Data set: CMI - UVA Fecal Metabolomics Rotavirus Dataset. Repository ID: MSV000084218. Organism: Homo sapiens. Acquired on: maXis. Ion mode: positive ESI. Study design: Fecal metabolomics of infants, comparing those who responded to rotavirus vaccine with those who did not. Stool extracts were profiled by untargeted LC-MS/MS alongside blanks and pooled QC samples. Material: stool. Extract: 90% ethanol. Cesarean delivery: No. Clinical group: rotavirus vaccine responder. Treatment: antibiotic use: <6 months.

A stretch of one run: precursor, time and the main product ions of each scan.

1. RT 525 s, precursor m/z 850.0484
113.061: 0.06
190.905: 0.06
195.817: 0.06
227.923: 0.07
228.909: 0.13
232.923: 0.10
243.940: 0.12
245.938: 0.11
265.249: 0.07
297.935: 0.07
675.982: 0.12
807.999: 1.00
809.017: 0.20
850.057: 0.07

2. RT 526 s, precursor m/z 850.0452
117.091: 0.09
159.142: 0.12
164.964: 0.11
239.083: 0.09
245.932: 0.13
299.932: 0.14
320.913: 0.10
337.116: 0.09
543.956: 0.13
563.982: 0.12
675.988: 0.16
737.489: 0.10
808.001: 1.00
809.007: 0.19

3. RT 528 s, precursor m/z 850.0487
228.907: 0.08
245.941: 0.06
248.916: 0.06
299.932: 0.07
302.203: 0.07
451.980: 0.08
554.371: 0.05
675.978: 0.09
807.997: 1.00
809.013: 0.22
846.087: 0.17
846.597: 0.08
847.596: 0.06
850.056: 0.10

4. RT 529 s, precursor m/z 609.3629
108.087: 0.06
123.041: 0.06
178.163: 0.07
211.113: 0.06
237.116: 0.08
266.261: 0.06
271.114: 0.09
307.276: 0.08
347.966: 0.06
360.771: 0.08
458.994: 0.07
563.352: 0.15
607.294: 0.06
609.360: 1.00

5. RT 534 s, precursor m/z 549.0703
87.043: 0.54
89.063: 0.13
101.098: 0.22
108.087: 1.00
115.073: 0.18
117.091: 0.67
135.104: 0.24
137.105: 0.31
157.120: 0.30
175.133: 0.52
176.136: 0.18
233.176: 0.18
291.215: 0.16
547.466: 0.13

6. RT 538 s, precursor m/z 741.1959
149.044: 0.24
167.056: 0.22
225.046: 0.22
239.095: 0.19
281.052: 0.17
299.063: 1.00
300.065: 0.13
355.069: 0.29
359.031: 0.27
415.037: 0.35
429.091: 0.20
430.094: 0.13
503.113: 0.25
504.112: 0.15

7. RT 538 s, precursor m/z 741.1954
149.045: 0.24
167.056: 0.35
225.042: 0.31
239.097: 0.20
281.052: 0.17
285.013: 0.09
299.062: 1.00
300.061: 0.21
355.069: 0.15
359.033: 0.25
360.030: 0.09
415.038: 0.17
429.089: 0.31
503.109: 0.23

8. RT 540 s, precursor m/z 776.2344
223.063: 0.98
225.049: 0.50
267.002: 0.27
281.050: 0.49
285.012: 0.81
299.063: 0.49
300.061: 0.25
355.071: 1.00
359.035: 0.28
371.104: 0.67
372.105: 0.56
429.094: 0.28
445.125: 0.45
693.992: 0.71

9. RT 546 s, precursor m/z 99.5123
76.929: 0.05
78.999: 0.08
83.995: 0.05
88.004: 0.52
89.002: 0.13
97.010: 1.00
98.006: 0.14

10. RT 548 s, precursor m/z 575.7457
81.030: 0.33
87.043: 0.53
108.085: 0.87
115.077: 0.25
117.092: 1.00
137.106: 0.39
157.118: 0.17
166.129: 0.33
175.135: 0.39
186.127: 0.21
195.150: 0.34
389.251: 0.17
447.296: 0.16
505.331: 0.20

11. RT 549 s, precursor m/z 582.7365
81.031: 1.00
117.090: 0.90
186.122: 0.62
215.148: 0.41
263.246: 0.29
313.201: 0.51
389.246: 0.51
409.270: 0.49
429.277: 0.28
438.284: 0.42
447.295: 0.59
448.294: 0.32
563.376: 0.39
579.557: 0.33

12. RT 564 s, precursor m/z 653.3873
83.084: 0.04
117.095: 0.03
155.063: 0.05
165.094: 0.05
199.054: 0.03
219.143: 0.04
265.271: 0.08
295.158: 0.05
324.299: 0.04
337.106: 0.42
338.106: 0.08
359.170: 0.03
650.541: 0.03
653.388: 1.00

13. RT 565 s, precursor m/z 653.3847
115.077: 0.03
184.067: 0.03
227.084: 0.03
264.268: 0.04
265.271: 0.04
269.049: 0.04
299.132: 0.03
313.887: 0.03
337.107: 0.71
338.108: 0.13
457.101: 0.03
581.291: 0.03
651.692: 0.03
653.387: 1.00

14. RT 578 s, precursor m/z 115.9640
92.947: 0.23
115.965: 1.00

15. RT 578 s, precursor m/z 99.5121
78.999: 0.16
81.069: 0.15
84.992: 0.14
88.004: 0.88
97.011: 1.00

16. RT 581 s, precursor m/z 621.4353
227.923: 0.15
236.235: 0.23
243.941: 0.14
245.938: 0.26
247.932: 0.14
264.269: 1.00
265.272: 0.22
282.281: 0.16
291.942: 0.16
339.182: 0.16
393.976: 0.16
604.600: 0.40
605.622: 0.14
619.426: 0.22

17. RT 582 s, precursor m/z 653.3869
115.077: 0.05
140.076: 0.05
175.130: 0.07
243.123: 0.06
263.239: 0.06
264.270: 0.18
265.277: 0.10
266.263: 0.08
337.107: 0.62
338.107: 0.18
563.374: 0.05
650.435: 0.09
651.394: 0.07
653.390: 1.00

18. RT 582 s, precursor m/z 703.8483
87.042: 0.23
99.080: 0.54
108.085: 0.87
115.074: 0.43
117.090: 1.00
137.109: 0.29
157.123: 0.17
166.133: 0.23
175.135: 0.51
176.140: 0.23
233.175: 0.31
234.180: 0.15
365.135: 0.45
367.273: 0.23

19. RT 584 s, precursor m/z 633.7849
81.031: 0.48
87.043: 0.40
99.081: 0.58
108.086: 0.80
115.075: 0.48
117.090: 1.00
137.106: 0.33
166.127: 0.27
175.136: 0.34
195.148: 0.25
215.144: 0.29
233.179: 0.27
339.183: 0.22
621.418: 0.23

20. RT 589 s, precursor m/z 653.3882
99.079: 0.05
117.093: 0.10
157.122: 0.09
189.010: 0.05
209.033: 0.08
227.090: 0.06
249.057: 0.07
264.270: 0.06
291.215: 0.05
337.106: 0.50
338.112: 0.11
597.312: 0.05
649.772: 0.07
653.389: 1.00

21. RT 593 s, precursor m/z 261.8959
115.967: 1.00
116.972: 0.60
177.127: 0.37
192.874: 0.88
202.875: 0.49
205.124: 0.60
210.885: 0.86
220.865: 0.83
228.894: 0.37
233.902: 0.44
235.896: 0.41
237.983: 0.39
238.881: 0.57
243.885: 0.69

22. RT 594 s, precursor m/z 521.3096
108.087: 0.05
155.031: 0.06
161.987: 0.05
167.051: 0.06
190.903: 0.06
191.002: 0.06
223.063: 0.14
299.058: 0.08
300.069: 0.05
301.064: 0.05
308.120: 0.05
311.114: 0.04
503.206: 0.05
521.311: 1.00

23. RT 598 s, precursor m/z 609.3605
80.946: 0.07
187.023: 0.04
254.772: 0.04
256.095: 0.06
262.828: 0.05
263.163: 0.04
265.248: 0.04
269.175: 0.04
331.144: 0.05
337.101: 0.05
343.190: 0.05
372.218: 0.06
429.194: 0.05
609.366: 1.00

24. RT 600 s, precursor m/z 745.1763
229.149: 0.03
313.197: 0.04
353.234: 0.04
437.277: 0.04
447.289: 0.04
661.455: 0.04
662.477: 0.04
680.458: 0.04
681.460: 0.05
741.444: 0.33
741.579: 0.05
742.440: 0.25
743.441: 0.10
745.178: 1.00
